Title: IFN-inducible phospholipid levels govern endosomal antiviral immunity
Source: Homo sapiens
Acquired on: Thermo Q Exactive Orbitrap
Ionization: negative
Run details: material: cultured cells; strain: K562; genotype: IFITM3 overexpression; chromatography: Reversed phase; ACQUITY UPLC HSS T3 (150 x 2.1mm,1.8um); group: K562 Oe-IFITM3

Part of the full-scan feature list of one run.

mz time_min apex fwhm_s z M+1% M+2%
269.132 3.50 1.2e4 3 1 28 -
221.130 3.50 4.1e3 17 - - -
254.177 3.50 3.8e3 31 - - -
241.073 3.51 1.8e4 34 - - -
299.143 3.51 1.0e4 2 - - -
247.073 3.51 4.4e3 11 - - -
175.029 3.51 3.9e3 10 - - -
285.208 3.52 1.5e4 5 - - -
181.087 3.52 4.7e3 116 - - -
228.169 3.52 4.2e3 105 - - -
353.001 3.52 4.0e3 27 - - -
200.137 3.53 4.2e3 21 - - -
241.575 3.54 6.0e3 31 - - -
239.130 3.55 1.6e4 4 - - -
195.139 3.55 1.1e4 5 - - -
371.950 3.55 5.0e3 30 - - -
160.051 3.55 3.9e3 6 - - -
196.902 3.55 3.8e3 5 - - -
248.583 3.56 3.0e4 31 2 19 -
394.977 3.56 1.8e4 2 - - -
285.128 3.56 1.6e4 3 - - -
786.532 3.56 4.8e3 28 - - -
249.580 3.56 3.9e3 8 - - -
255.247 3.57 6.7e3 9 - - -
209.155 3.57 5.1e3 38 - - -
159.884 3.57 4.3e3 6 - - -
183.066 3.57 3.8e3 28 - - -
483.154 3.58 1.5e4 31 - - -
166.062 3.58 4.2e3 15 - - -
154.062 3.58 4.0e3 20 - - -
288.949 3.59 5.2e3 63 - - -
268.943 3.59 3.8e3 5 - - -
343.214 3.60 4.6e3 17 - - -
256.201 3.60 4.5e3 19 - - -
243.900 3.60 3.8e3 34 - - -
283.168 3.61 4.0e3 10 - - -
217.009 3.61 3.9e3 7 - - -
217.040 3.62 2.1e4 278 - - -
304.960 3.62 4.6e3 8 - - -
224.954 3.62 4.1e3 31 - - -
519.151 3.63 7.9e3 24 - - -
255.220 3.63 6.4e3 210 - - -
309.281 3.63 4.7e3 29 - - -
197.082 3.63 4.2e3 14 - - -
280.984 3.63 3.9e3 3 - - -
346.976 3.64 2.1e4 3 - - -
311.137 3.64 4.5e3 24 - - -
180.114 3.64 4.1e3 23 - - -
331.001 3.64 3.9e3 10 - - -
233.868 3.65 9.1e3 118 - - -
153.055 3.65 4.9e3 53 - - -
1365.977 3.65 4.5e3 22 - - -
208.825 3.65 4.0e3 7 - - -
223.029 3.66 1.4e4 5 - - -
172.994 3.66 1.1e4 138 - - -
175.062 3.66 4.2e3 4 - - -
150.067 3.67 2.6e4 5 - - -
249.079 3.67 1.4e4 20 - - -
281.177 3.68 4.2e3 18 - - -
296.261 3.68 3.8e3 13 - - -
168.066 3.68 3.8e3 4 - - -
499.165 3.69 8.1e3 24 - - -
339.328 3.69 4.3e3 13 - - -
283.112 3.70 1.5e4 3 - - -
270.976 3.70 5.5e3 33 - - -
1281.003 3.71 5.2e3 11 - - -
371.245 3.73 1.5e4 5 - - -
377.916 3.73 5.0e3 4 - - -
223.020 3.73 5.0e3 32 - - -
217.076 3.73 3.8e3 15 - - -
232.870 3.73 6.5e3 80 - - -
257.213 3.73 5.1e3 9 - - -
268.237 3.73 5.1e3 48 - - -
393.964 3.73 4.9e3 7 - - -
255.161 3.73 4.5e3 72 - - -
175.958 3.74 3.9e3 7 - - -
316.189 3.74 3.8e3 19 - - -
258.902 3.75 4.8e3 67 - - -
192.959 3.75 4.7e3 28 - - -
364.935 3.75 4.5e3 18 - - -
215.166 3.76 1.6e4 4 - - -
190.859 3.76 4.8e3 29 - - -
255.248 3.77 6.0e3 9 - - -
188.010 3.77 4.7e3 24 - - -
295.265 3.77 4.6e3 45 - - -
187.889 3.77 4.2e3 10 - - -
1380.997 3.77 4.0e3 13 - - -
170.833 3.78 4.8e3 45 - - -
249.150 3.78 4.2e3 7 - - -
157.098 3.79 4.3e3 27 - - -
452.956 3.79 4.2e3 11 - - -
255.089 3.80 1.5e4 33 2 33 -
511.185 3.80 1.4e4 20 1 29 -
168.066 3.80 4.3e3 29 - - -
237.117 3.83 2.6e4 2 1 25 -
209.823 3.83 4.2e3 18 - - -
299.260 3.84 5.1e3 12 - - -
453.954 3.84 4.9e3 73 - - -
341.181 3.84 4.6e3 22 - - -
417.157 3.84 4.4e3 35 - - -
163.040 3.84 3.9e3 12 - - -
150.889 3.85 4.7e3 25 - - -
269.177 3.86 8.5e3 41 - - -
365.933 3.86 5.7e3 100 - - -
309.281 3.86 4.0e3 15 - - -
397.875 3.86 3.9e3 12 - - -
297.048 3.86 1.9e4 3 - - -
167.071 3.86 5.4e3 121 - - -
283.257 3.86 4.2e3 7 - - -
268.193 3.87 1.3e4 54 - - -
217.854 3.88 5.0e3 24 - - -
251.203 3.88 4.6e3 65 - - -
280.961 3.88 4.0e3 19 - - -
280.237 3.88 3.8e3 7 - - -
237.150 3.89 1.0e4 27 - - -
325.313 3.89 4.6e3 54 - - -
152.035 3.90 8.0e3 27 - - -
182.093 3.90 4.2e3 17 - - -
198.114 3.90 4.1e3 11 - - -
150.067 3.91 2.7e4 9 - - -
283.168 3.91 4.6e3 9 - - -
327.219 3.92 5.3e3 30 - - -
237.975 3.92 5.1e3 15 - - -
217.009 3.92 4.0e3 15 - - -
327.165 3.94 6.2e3 4 - - -
461.184 3.95 4.1e3 5 - - -
1465.972 3.95 4.1e3 5 - - -
159.975 3.96 1.9e4 59 - - -
284.196 3.96 8.2e3 39 - - -
1265.983 3.96 4.5e3 17 - - -
262.097 3.97 5.5e3 31 - - -
255.223 3.97 4.2e3 10 - - -
180.067 3.98 4.0e3 15 - - -
277.146 3.98 8.8e3 4 - - -
255.248 3.98 6.5e3 25 - - -
160.892 3.99 1.8e4 48 - - -
265.218 3.99 4.5e3 56 - - -
296.261 3.99 4.3e3 19 - - -
331.269 3.99 4.3e3 5 - - -
215.094 3.99 4.0e3 18 - - -
269.132 4.03 2.2e4 3 - - -
193.087 4.04 2.3e4 7 - - -
392.978 4.04 7.0e3 4 - - -
293.144 4.05 5.9e3 2 - - -
270.209 4.05 5.8e3 13 - - -
213.067 4.05 4.6e3 14 - - -
210.067 4.05 4.0e3 5 - - -
188.888 4.05 3.8e3 15 - - -
364.935 4.06 3.8e3 9 - - -
172.098 4.07 4.3e3 25 - - -
297.048 4.08 3.0e4 3 - - -
187.889 4.08 5.0e3 15 - - -
298.048 4.08 4.8e3 4 - - -
1380.996 4.08 4.0e3 14 - - -
211.146 4.08 3.9e3 14 - - -
466.971 4.09 4.2e3 14 - - -
237.975 4.10 5.9e3 7 - - -
431.173 4.12 1.2e4 3 - - -
467.969 4.12 4.1e3 18 - - -
249.150 4.13 2.5e4 3 - - -
1365.978 4.13 5.1e3 31 - - -
525.201 4.13 4.5e3 29 - - -
203.094 4.13 4.0e3 4 - - -
190.986 4.13 3.8e3 22 - - -
277.182 4.15 1.4e4 3 - - -
195.139 4.15 1.2e4 5 - - -
437.269 4.15 4.0e3 6 - - -
224.954 4.15 3.8e3 17 - - -
192.959 4.17 4.6e3 20 - - -
379.949 4.17 4.0e3 12 - - -
281.177 4.17 4.0e3 13 - - -
177.092 4.18 4.1e3 10 - - -
216.125 4.19 4.5e3 47 - - -
192.111 4.19 3.9e3 10 - - -
214.852 4.20 4.5e3 45 - - -
299.224 4.20 4.0e3 48 - - -
253.182 4.21 8.7e3 13 - - -
447.168 4.21 7.9e3 3 - - -
297.208 4.21 7.8e3 60 - - -
250.121 4.21 4.0e3 17 - - -
461.184 4.22 1.7e4 3 1 30 -
256.201 4.22 4.5e3 28 - - -
385.261 4.24 5.8e3 3 - - -
243.900 4.24 4.3e3 12 - - -
202.940 4.24 4.2e3 10 - - -
211.850 4.24 4.0e3 5 - - -
305.024 4.25 4.1e3 21 - - -
150.067 4.26 2.6e4 4 - - -
283.212 4.26 1.7e4 56 - - -
219.139 4.26 4.4e3 15 - - -
317.891 4.26 4.3e3 59 - - -
283.257 4.26 3.9e3 16 - - -
1281.002 4.27 4.4e3 12 - - -
367.360 4.27 3.8e3 18 - - -
299.260 4.28 4.6e3 51 - - -
339.328 4.29 4.7e3 23 - - -
276.942 4.29 4.1e3 32 - - -
255.223 4.30 4.2e3 4 - - -
251.133 4.31 1.3e4 2 - - -
208.825 4.31 4.5e3 7 - - -
331.002 4.32 3.8e3 8 - - -
479.304 4.33 1.0e4 3 - - -
180.066 4.33 4.4e3 20 - - -
268.237 4.34 4.7e3 39 - - -
364.935 4.34 4.7e3 18 - - -
160.892 4.34 1.5e4 3 - - -
295.139 4.34 1.1e4 39 - - -
246.982 4.34 4.8e3 49 - - -
291.009 4.34 4.6e3 32 - - -
466.971 4.34 4.1e3 12 - - -
175.958 4.36 3.8e3 16 - - -
398.983 4.37 6.0e3 12 - - -
181.087 4.37 4.5e3 40 - - -
325.313 4.37 4.0e3 15 - - -
265.182 4.38 4.9e3 24 - - -
296.901 4.38 4.8e3 76 - - -
236.105 4.38 4.3e3 15 - - -
163.040 4.38 3.9e3 20 - - -
154.098 4.38 3.8e3 28 - - -
209.823 4.39 3.9e3 29 - - -
387.288 4.40 4.4e3 17 - - -
206.094 4.40 4.2e3 4 - - -
325.151 4.40 4.0e3 20 - - -
399.981 4.42 5.4e3 72 - - -
341.181 4.42 4.5e3 6 - - -
223.020 4.42 4.5e3 33 - - -
203.094 4.42 4.2e3 33 - - -
250.146 4.42 3.8e3 24 - - -
150.067 4.42 2.5e4 12 - - -
506.991 4.42 1.2e4 2 - - -
534.987 4.42 8.0e3 3 - - -
392.978 4.42 7.1e3 2 - - -
397.875 4.42 4.5e3 4 - - -
215.094 4.42 4.3e3 16 - - -
160.892 4.44 1.7e4 16 - - -
374.246 4.44 8.3e3 3 - - -
296.224 4.44 1.3e4 55 - - -
157.098 4.46 4.0e3 36 - - -
225.008 4.47 6.3e3 3 - - -
209.155 4.48 4.3e3 38 - - -
193.098 4.49 5.0e3 5 - - -
202.940 4.50 4.5e3 20 - - -
283.139 4.51 1.7e4 35 - - -
211.063 4.51 4.1e3 46 - - -
242.185 4.52 4.8e3 28 - - -
512.962 4.53 8.5e3 2 - - -
184.098 4.53 4.2e3 52 - - -
1380.996 4.55 4.8e3 17 - - -
223.083 4.55 3.8e3 7 - - -
194.094 4.56 4.0e3 34 - - -
165.092 4.57 6.2e3 5 - - -
207.139 4.58 7.4e3 49 - - -
237.975 4.58 5.3e3 6 - - -
217.076 4.58 5.1e3 41 - - -
385.966 4.59 5.9e3 14 - - -
225.125 4.59 4.2e3 22 - - -
150.056 4.59 4.1e3 19 - - -
342.130 4.60 4.0e3 6 - - -
481.298 4.61 5.4e3 3 - - -
315.255 4.62 5.6e3 26 - - -
213.016 4.63 6.2e3 26 - - -
167.144 4.64 1.4e4 5 - - -
220.914 4.64 5.7e3 23 - - -
194.082 4.64 4.7e3 22 - - -
1465.972 4.64 4.0e3 8 - - -
160.892 4.65 1.7e4 8 - - -
226.190 4.65 4.4e3 5 - - -
467.969 4.65 4.1e3 30 - - -
309.147 4.65 4.0e3 29 - - -
152.071 4.65 4.0e3 29 - - -
265.182 4.65 4.0e3 7 - - -
197.130 4.65 3.9e3 49 - - -
250.121 4.66 4.0e3 5 - - -
186.122 4.66 4.0e3 27 - - -
397.110 4.67 4.5e3 25 - - -
461.154 4.67 4.1e3 14 - - -
221.155 4.67 3.9e3 9 - - -
313.182 4.68 9.8e3 4 - - -
249.150 4.68 4.2e3 6 - - -
150.067 4.69 1.8e4 6 - - -
379.235 4.69 8.5e3 3 - - -
182.950 4.69 6.6e3 47 - - -
209.005 4.69 4.9e3 9 - - -
387.288 4.70 2.9e4 4 1 25 -
174.002 4.71 6.3e3 74 - - -
341.895 4.71 4.0e3 6 - - -
217.110 4.71 3.9e3 3 - - -
279.165 4.73 4.6e3 7 - - -
201.941 4.73 3.8e3 6 - - -
297.170 4.74 4.1e3 6 - - -
283.249 4.74 4.0e3 12 - - -
205.963 4.75 4.5e3 93 - - -
229.930 4.75 4.3e3 20 - - -
160.892 4.76 1.7e4 2 - - -
225.008 4.76 1.0e4 3 - - -
309.208 4.76 4.3e3 7 - - -
342.130 4.76 4.0e3 4 - - -
313.240 4.77 8.1e3 10 - - -
325.186 4.77 6.1e3 4 - - -
237.951 4.77 4.7e3 78 - - -
291.009 4.77 4.7e3 18 - - -
309.281 4.77 4.2e3 9 - - -
171.027 4.77 4.0e3 44 - - -
295.139 4.77 3.9e3 4 - - -
307.160 4.78 1.8e4 4 - - -
399.277 4.78 7.1e3 8 - - -
383.135 4.78 4.1e3 6 - - -
255.247 4.79 6.1e3 8 - - -
255.223 4.79 4.2e3 3 - - -
1465.974 4.80 5.4e3 4 - - -
161.913 4.81 2.4e4 137 - - -
311.224 4.81 8.9e3 58 - - -
172.098 4.81 4.2e3 41 - - -
194.883 4.81 4.2e3 62 - - -
244.897 4.83 3.0e4 5 - - -
174.861 4.83 2.8e4 7 - - -
442.109 4.83 2.7e4 5 - - -
245.896 4.83 2.7e4 4 - - -
427.095 4.83 2.5e4 4 - - -
165.837 4.83 2.4e4 4 - - -
150.067 4.83 2.4e4 11 - - -
160.892 4.83 2.3e4 7 - - -
179.860 4.83 2.2e4 5 - - -
409.123 4.83 2.2e4 5 - - -
349.131 4.83 2.2e4 4 - - -
216.880 4.83 2.1e4 5 - - -
212.850 4.83 2.0e4 6 - - -
258.902 4.83 2.0e4 5 - - -
201.859 4.83 1.8e4 6 - - -
363.126 4.83 1.8e4 4 - - -
183.114 4.83 1.8e4 5 - - -
150.889 4.83 1.7e4 5 - - -
182.861 4.83 1.7e4 7 - - -
510.097 4.83 1.6e4 4 - - -
423.138 4.83 1.6e4 4 - - -
206.851 4.83 1.5e4 5 - - -
230.140 4.83 1.5e4 5 - - -
523.115 4.83 1.4e4 5 - - -
509.099 4.83 1.4e4 4 - - -
366.101 4.83 1.4e4 7 - - -
199.851 4.83 1.3e4 5 - - -
198.905 4.83 1.2e4 5 - - -
789.551 4.83 1.2e4 6 - - -
162.934 4.83 1.1e4 10 - - -
204.114 4.83 1.1e4 5 - - -
464.128 4.83 1.0e4 5 - - -
202.099 4.83 9.9e3 8 - - -
209.130 4.83 9.6e3 7 - - -
359.086 4.83 9.6e3 87 - - -
216.849 4.83 9.2e3 6 - - -
243.197 4.83 9.1e3 14 - - -
786.532 4.83 8.8e3 8 - - -
315.895 4.83 8.6e3 8 - - -
214.847 4.83 8.6e3 7 - - -
202.983 4.83 8.6e3 5 - - -
243.825 4.83 8.0e3 5 - - -
192.911 4.83 7.1e3 8 - - -
179.857 4.83 7.0e3 7 - - -
204.941 4.83 6.1e3 35 - - -
206.981 4.83 5.6e3 70 - - -
193.098 4.83 4.8e3 10 - - -
196.895 4.83 4.8e3 7 - - -
158.886 4.83 4.8e3 24 - - -
178.859 4.86 2.5e4 7 - - -
176.859 4.86 2.2e4 5 - - -
385.109 4.86 2.0e4 5 - - -
524.113 4.86 1.9e4 5 - - -
210.849 4.86 1.8e4 6 - - -
239.914 4.86 1.7e4 7 - - -
209.850 4.86 1.6e4 6 - - -
182.857 4.86 1.5e4 7 - - -
585.292 4.86 1.5e4 5 - - -
429.155 4.86 1.4e4 5 - - -
325.104 4.86 1.2e4 5 - - -
217.854 4.86 1.2e4 5 - - -
211.171 4.86 1.2e4 520 - - -
170.833 4.86 1.2e4 5 - - -
267.198 4.86 1.1e4 48 - - -
180.856 4.86 1.0e4 6 - - -
271.193 4.86 8.3e3 16 - - -
211.850 4.86 8.2e3 7 - - -
473.220 4.86 8.0e3 22 - - -
214.852 4.86 7.8e3 9 - - -
246.824 4.86 7.7e3 6 - - -
310.240 4.86 7.6e3 57 - - -
208.849 4.86 7.4e3 9 - - -
198.864 4.86 7.3e3 5 - - -
161.885 4.86 7.1e3 8 - - -
192.103 4.86 6.7e3 11 - - -
280.961 4.86 6.7e3 13 - - -
181.857 4.86 6.6e3 8 - - -
168.836 4.86 6.5e3 5 - - -
227.196 4.86 6.3e3 6 - - -
295.265 4.86 6.1e3 35 - - -
221.082 4.86 6.0e3 17 - - -
170.082 4.86 5.9e3 30 - - -
244.824 4.86 5.8e3 6 - - -
214.153 4.86 5.8e3 11 - - -
228.169 4.86 5.5e3 8 - - -
250.146 4.86 5.4e3 46 - - -
